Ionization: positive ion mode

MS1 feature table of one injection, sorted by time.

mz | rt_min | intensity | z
481.425 | 17.40 | 1.2e2 | -
631.561 | 17.40 | 8.7e1 | -
417.294 | 17.40 | 8.1e1 | -
830.625 | 17.40 | 7.3e1 | -
711.590 | 17.40 | 7.3e1 | -
412.370 | 17.40 | 5.9e1 | -
444.331 | 17.40 | 4.8e1 | -
650.613 | 17.41 | 1.4e2 | -
627.505 | 17.41 | 1.0e2 | -
397.329 | 17.41 | 8.8e1 | -
780.525 | 17.41 | 8.8e1 | -
423.344 | 17.41 | 8.0e1 | -
291.249 | 17.41 | 5.7e1 | -
667.643 | 17.41 | 5.4e1 | -
573.446 | 17.42 | 1.6e2 | -
505.421 | 17.42 | 1.3e2 | -
487.367 | 17.42 | 1.2e2 | -
626.539 | 17.42 | 1.0e2 | -
692.664 | 17.42 | 8.5e1 | -
671.559 | 17.42 | 8.2e1 | -
625.609 | 17.42 | 6.3e1 | -
354.277 | 17.42 | 5.7e1 | -
777.523 | 17.43 | 1.4e2 | -
509.450 | 17.43 | 1.4e2 | -
512.490 | 17.43 | 1.3e2 | -
619.568 | 17.43 | 1.2e2 | -
443.322 | 17.43 | 1.0e2 | -
764.498 | 17.43 | 9.4e1 | -
710.599 | 17.43 | 9.2e1 | -
515.403 | 17.43 | 8.9e1 | -
786.602 | 17.43 | 7.9e1 | -
644.473 | 17.43 | 7.1e1 | -
412.363 | 17.43 | 4.3e1 | -
598.500 | 17.44 | 1.4e2 | -
497.458 | 17.44 | 8.2e1 | -
489.324 | 17.44 | 7.8e1 | -
514.506 | 17.44 | 4.6e1 | -
607.555 | 17.45 | 1.5e2 | -
660.609 | 17.45 | 1.4e2 | -
658.598 | 17.45 | 1.1e2 | -
